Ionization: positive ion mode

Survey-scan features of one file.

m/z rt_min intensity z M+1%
719.096 0.93 5.1e1 - -
279.043 0.94 1.7e2 - -
1101.154 0.94 1.7e2 - -
819.102 0.94 1.7e2 - -
899.036 0.94 1.7e2 - -
820.100 0.94 1.6e2 - -
586.122 0.94 1.4e2 - -
128.051 0.94 1.2e2 - -
916.060 0.94 1.2e2 - -
804.109 0.94 1.1e2 - -
132.047 0.94 1.0e2 - -
384.060 0.94 9.0e1 - -
118.031 0.94 7.8e1 - -
129.057 0.94 6.9e1 - -
141.017 0.94 6.0e1 - -
189.037 0.94 4.2e1 - -
249.037 0.94 3.4e1 - -
115.035 0.94 3.2e1 - -
858.065 0.95 9.3e1 - -
146.061 0.95 7.7e1 - -
514.956 0.95 7.5e1 - -
650.114 0.95 7.4e1 - -
952.990 0.95 7.3e1 - -
837.111 0.95 5.7e1 - -
337.081 0.95 3.9e1 - -
499.946 0.96 9.1e1 - -
491.971 0.96 6.3e1 - -
842.062 0.96 6.1e1 - -
130.084 0.96 1.0e2 - -
991.994 0.96 3.5e1 - -
516.997 0.97 1.0e2 - -
649.885 0.97 3.2e1 - -
332.131 0.99 3.2e1 - -
118.084 1.00 1.1e2 - -
230.990 1.01 6.0e1 - -
405.008 1.01 3.6e1 - -
495.010 1.03 6.9e1 - -
275.986 1.04 3.6e1 - -
128.951 1.08 3.3e1 - -
193.927 1.12 3.3e1 - -
263.083 1.13 3.8e1 - -
396.047 1.16 4.7e1 - -
196.043 1.18 5.4e1 - -
233.055 1.18 5.0e1 - -
310.083 1.20 6.9e1 - -
147.073 1.21 4.5e1 - -
141.015 1.22 4.9e1 - -
141.018 1.23 5.7e1 - -
177.036 1.23 5.0e1 - -
382.033 1.29 1.6e2 - -
477.950 1.29 1.0e2 - -
731.105 1.29 5.9e1 - -
461.991 1.30 3.6e1 - -
158.961 1.33 5.3e1 - -
233.058 1.33 4.2e1 - -
491.966 1.34 3.9e1 - -
128.949 1.35 3.9e1 - -
358.092 1.36 5.7e1 - -
263.011 1.36 3.4e1 - -
186.953 1.36 3.3e1 - -
169.033 1.37 6.0e1 - -
158.001 1.38 3.9e1 - -
277.027 1.40 6.0e1 - -
133.030 1.42 9.2e1 - -
150.056 1.43 1.1e2 - -
158.961 1.44 6.3e1 - -
162.020 1.45 1.0e2 - -
346.038 1.45 3.9e1 - -
291.061 1.45 3.2e1 - -
615.166 1.45 5.6e1 - -
290.076 1.45 3.2e1 - -
233.056 1.46 1.3e2 1 12
340.076 1.46 7.6e1 - -
251.063 1.46 4.3e1 - -
308.515 1.47 4.8e1 - -
1052.212 1.48 1.3e2 1 36
783.089 1.49 7.2e1 - -
798.044 1.49 5.8e1 - -
799.065 1.49 4.4e1 - -
665.164 1.51 1.3e2 - -
664.106 1.51 1.3e2 - -
482.095 1.51 1.2e2 - -
482.101 1.52 1.3e2 - -
428.032 1.52 4.8e1 - -
1101.163 1.53 3.1e1 1 81
493.965 1.54 7.9e1 - -
1101.150 1.54 3.1e1 - -
297.952 1.56 3.9e1 - -
637.022 1.56 3.3e1 - -
476.001 1.56 1.5e2 - -
382.050 1.56 5.3e1 - -
478.003 1.56 4.0e1 - -
612.154 1.56 3.9e1 1 59
899.054 1.57 1.6e2 - -
875.088 1.57 1.1e2 1 30
462.005 1.57 7.3e1 - -
966.966 1.57 6.6e1 - -
901.052 1.57 6.0e1 - -
933.017 1.57 4.9e1 - -
733.986 1.57 4.6e1 - -
833.094 1.57 4.4e1 - -
915.055 1.57 4.2e1 - -
968.977 1.57 4.1e1 - -
612.165 1.57 3.2e1 - -
197.047 1.58 1.6e2 - -
796.139 1.58 1.1e2 - -
875.099 1.58 1.1e2 1 31
913.042 1.58 8.1e1 - -
685.999 1.58 7.2e1 1 31
128.050 1.58 7.2e1 - -
276.002 1.58 6.0e1 - -
129.034 1.58 5.0e1 - -
932.003 1.58 4.7e1 - -
1025.976 1.58 4.1e1 - -
636.022 1.58 3.6e1 - -
380.072 1.58 3.2e1 - -
198.040 1.59 1.6e2 - -
438.047 1.59 1.2e2 - -
325.074 1.59 7.8e1 1 16
275.998 1.59 7.6e1 - -
413.004 1.59 5.7e1 1 38
1365.055 1.59 4.8e1 1 77
477.002 1.59 3.6e1 - -
146.061 1.60 1.2e2 - -
412.009 1.60 1.1e2 - -
132.047 1.60 6.4e1 - -
900.060 1.60 4.8e1 - -
490.965 1.60 3.8e1 - -
394.003 1.60 3.7e1 - -
130.047 1.67 1.3e2 - -
298.007 1.68 5.4e1 - -
213.962 1.68 3.2e1 - -
411.008 1.69 5.3e1 - -
228.005 1.69 4.7e1 - -
228.964 1.70 1.2e2 - -
211.961 1.70 1.2e2 - -
285.937 1.70 4.4e1 - -
326.962 1.71 1.1e2 1 22
215.937 1.71 4.3e1 - -
256.961 1.72 6.8e1 - -
502.102 1.75 3.1e1 - -
141.957 1.76 1.4e2 1 11
436.134 1.76 4.3e1 - -
308.088 1.78 5.4e1 - -
270.092 1.80 5.3e1 - -
173.137 1.83 6.3e1 - -
470.099 1.86 7.6e1 - -
312.127 1.88 7.3e1 - -
484.111 1.89 1.4e2 1 23
308.079 1.89 1.0e2 - -
355.071 1.89 8.2e1 - -
372.104 1.89 6.4e1 - -
538.114 1.89 4.6e1 - -
615.156 1.89 3.8e1 - -
165.052 1.89 1.4e2 - -
136.073 1.89 6.8e1 - -
147.043 1.89 3.8e1 - -
128.950 1.90 5.5e1 - -
166.070 1.91 6.4e1 - -
241.151 1.91 3.9e1 - -
328.117 1.91 3.9e1 - -
113.022 1.91 3.3e1 - -
263.032 1.95 4.2e1 - -
583.158 1.97 9.8e1 - -
160.078 1.98 1.3e2 - -
505.988 1.98 1.3e2 - -
426.023 1.98 4.7e1 - -
142.065 1.98 3.9e1 - -
507.989 1.98 3.7e1 - -
490.010 1.98 3.3e1 - -
176.035 1.99 3.5e1 - -
138.087 2.00 4.3e1 - -
473.204 2.01 7.8e1 - -
613.182 2.02 5.0e1 - -
137.062 2.04 5.6e1 - -
147.046 2.04 4.5e1 - -
152.057 2.05 3.5e1 - -
186.955 2.10 5.2e1 - -
919.288 2.10 4.5e1 - -
345.123 2.11 1.2e2 - -
102.011 2.11 3.8e1 - -
613.191 2.13 4.4e1 - -
180.086 2.18 1.5e2 - -
342.133 2.18 8.0e1 - -
124.038 2.19 1.2e2 - -
147.047 2.20 4.5e1 - -
165.056 2.21 4.9e1 - -
178.046 2.22 6.6e1 - -
306.098 2.24 7.4e1 - -
102.015 2.24 3.5e1 - -
254.158 2.27 1.2e2 - -
323.059 2.28 6.0e1 - -
111.023 2.31 3.3e1 - -
178.126 2.33 6.7e1 - -
102.011 2.34 3.5e1 - -
439.040 2.35 3.2e1 - -
386.122 2.36 6.4e1 - -
224.073 2.36 4.9e1 1 23
129.035 2.38 9.8e1 - -
101.041 2.38 5.1e1 - -
168.042 2.38 3.9e1 - -
102.014 2.38 3.6e1 - -
245.987 2.38 3.3e1 - -
130.966 2.41 8.2e1 - -
508.141 2.42 4.2e1 - -
164.068 2.43 1.3e2 - -
192.062 2.43 7.2e1 - -
157.999 2.45 9.6e1 - -
125.022 2.45 5.8e1 - -
138.054 2.46 1.0e2 1 13
186.955 2.47 6.0e1 - -
127.038 2.53 1.1e2 - -
311.070 2.53 8.5e1 - -
341.997 2.53 5.3e1 - -
109.027 2.53 5.1e1 - -
223.051 2.54 4.7e1 - -
385.097 2.55 6.6e1 - -
223.053 2.55 4.1e1 - -
485.201 2.56 1.1e2 - -
454.162 2.56 6.8e1 - -
167.090 2.57 1.3e2 - -
178.048 2.57 1.2e2 - -
121.083 2.57 8.9e1 - -
131.046 2.57 4.5e1 - -
102.014 2.57 3.7e1 - -
130.006 2.61 3.8e1 - -
158.079 2.64 1.5e2 1 9
358.087 2.64 7.9e1 - -
384.110 2.65 1.3e2 1 27
112.075 2.65 3.3e1 - -
309.136 2.66 4.0e1 - -
429.129 2.67 6.0e1 - -
111.019 2.67 3.7e1 - -
194.082 2.68 3.8e1 - -
178.088 2.69 3.8e1 - -
220.115 2.71 1.5e2 - -
125.022 2.75 1.4e2 - -
282.974 2.75 6.4e1 - -
253.063 2.76 5.9e1 - -
206.044 2.77 3.2e1 - -
453.056 2.84 6.5e1 - -
225.073 2.84 3.6e1 - -
102.012 2.88 3.9e1 - -
128.950 2.90 7.1e1 - -
319.128 2.90 3.5e1 - -
207.061 2.90 3.4e1 - -
158.001 2.95 1.0e2 - -
111.016 2.98 3.9e1 - -
284.990 2.99 4.5e1 - -
102.011 3.00 3.7e1 - -
130.064 3.04 7.6e1 - -
102.016 3.04 3.2e1 - -
298.096 3.05 6.0e1 - -
474.970 3.07 1.4e2 - -
344.097 3.08 1.1e2 - -
767.969 3.08 6.6e1 - -
196.046 3.08 5.4e1 - -
448.013 3.08 5.0e1 1 27
1091.058 3.08 4.8e1 - -
479.973 3.08 4.6e1 - -
916.045 3.08 4.4e1 - -
843.102 3.08 4.4e1 - -
618.085 3.08 4.2e1 - -
779.136 3.08 4.2e1 - -
380.051 3.08 3.7e1 - -
869.075 3.08 3.6e1 - -
768.962 3.08 3.5e1 - -
506.945 3.08 3.1e1 - -
160.078 3.09 8.6e1 - -
358.093 3.09 6.3e1 1 15
196.042 3.09 5.4e1 - -
313.922 3.09 4.1e1 - -
638.035 3.09 3.7e1 - -
114.034 3.10 9.3e1 - -
447.014 3.10 4.4e1 - -
346.915 3.10 3.2e1 - -
392.143 3.12 3.3e1 - -
334.031 3.15 1.1e2 - -
347.125 3.15 4.2e1 - -
155.032 3.20 5.2e1 - -
141.958 3.21 8.2e1 - -
173.025 3.22 4.0e1 - -
205.093 3.24 1.7e2 - -
158.001 3.28 1.0e2 - -
131.049 3.28 3.8e1 - -
130.006 3.31 5.3e1 - -
102.012 3.32 4.2e1 - -
234.096 3.34 3.5e1 - -
548.031 3.35 1.6e2 - -
253.111 3.35 1.4e2 - -
467.067 3.35 1.3e2 - -
184.113 3.35 1.1e2 - -
438.116 3.35 4.1e1 - -
254.101 3.36 1.4e2 - -
494.111 3.36 1.1e2 - -
185.122 3.36 4.4e1 - -
209.056 3.37 8.5e1 - -
871.081 3.37 7.1e1 - -
239.045 3.37 6.6e1 - -
737.207 3.37 5.8e1 - -
391.084 3.37 3.7e1 - -
665.031 3.37 3.6e1 - -
487.017 3.37 3.4e1 - -
423.022 3.37 6.6e1 - -
367.088 3.37 5.1e1 - -
968.065 3.37 3.7e1 - -
501.978 3.37 3.4e1 - -
102.014 3.40 3.5e1 - -
325.044 3.42 1.2e2 - -
355.002 3.42 9.8e1 - -
233.984 3.42 7.4e1 - -
440.032 3.43 1.2e2 1 44
411.080 3.43 7.8e1 - -
409.105 3.43 6.1e1 - -
121.026 3.43 4.7e1 - -
369.114 3.53 9.8e1 - -
141.957 3.54 8.0e1 - -
757.208 3.55 9.6e1 1 63
193.047 3.56 4.3e1 - -
611.159 3.57 3.4e1 - -
339.114 3.59 3.3e1 - -
278.166 3.62 1.2e2 - -
369.113 3.70 1.6e2 - -
370.106 3.70 3.7e1 - -
353.127 3.71 1.2e2 - -
102.013 3.71 4.7e1 - -
649.074 3.74 4.9e1 - -
648.060 3.74 4.5e1 - -
440.140 3.75 1.0e2 - -
422.128 3.75 8.4e1 - -
409.023 3.75 8.0e1 - -
210.062 3.75 3.7e1 - -
364.119 3.75 1.2e2 - -
182.060 3.76 9.3e1 - -
397.020 3.77 4.5e1 - -
186.953 3.80 5.2e1 - -
398.177 3.81 6.9e1 - -
773.238 3.83 1.5e2 - -
993.249 3.83 9.9e1 - -
811.203 3.83 8.7e1 - -
174.968 3.83 6.7e1 - -
1379.888 3.83 4.3e1 - -
482.049 3.83 3.8e1 - -
388.253 3.83 3.7e1 - -
995.264 3.83 3.2e1 - -
175.037 3.84 1.6e2 1 14
549.170 3.84 1.6e2 1 33
800.695 3.84 1.5e2 1 52
409.104 3.84 1.4e2 - -
207.476 3.84 1.4e2 - -
487.048 3.84 1.3e2 - -
325.106 3.84 1.2e2 - -
673.112 3.84 1.2e2 1 34
1059.228 3.84 8.6e1 - -
599.145 3.84 6.7e1 - -
432.179 3.84 6.7e1 - -
774.229 3.84 6.0e1 - -
233.083 3.84 5.8e1 - -
349.067 3.84 4.9e1 - -
792.700 3.84 4.7e1 - -
145.049 3.84 4.7e1 - -
793.235 3.84 3.3e1 - -
418.165 3.85 7.8e1 - -
385.111 3.86 3.9e1 - -
889.157 3.86 3.3e1 - -
595.157 3.87 6.0e1 - -
558.184 3.88 1.5e2 - -
452.026 3.88 1.3e2 1 43
423.076 3.88 1.1e2 - -
479.067 3.88 9.6e1 - -
1010.046 3.88 9.2e1 - -
219.055 3.88 6.0e1 - -
783.218 3.88 5.9e1 1 50
431.106 3.88 5.9e1 - -
931.108 3.88 5.8e1 - -
381.103 3.88 5.3e1 - -
415.110 3.88 5.1e1 1 40
1012.060 3.88 3.9e1 - -
881.184 3.88 3.8e1 - -
517.021 3.88 3.7e1 - -
437.067 3.88 3.4e1 - -
319.141 3.89 1.4e2 - -
383.117 3.89 7.8e1 - -
398.108 3.89 7.8e1 - -
269.054 3.89 7.2e1 - -
757.211 3.89 4.9e1 - -
403.114 3.89 4.3e1 - -
633.152 3.89 3.4e1 - -
382.099 3.90 6.8e1 - -
177.076 3.90 4.1e1 - -
441.039 3.97 1.6e2 - -
224.065 3.97 1.2e2 - -
795.220 3.97 1.1e2 1 53
790.268 3.97 8.5e1 1 49
432.183 3.97 8.4e1 - -
741.210 3.97 7.3e1 - -
175.036 3.97 5.6e1 - -
667.107 3.97 3.4e1 - -
387.120 3.97 3.3e1 - -
427.077 3.97 3.2e1 - -
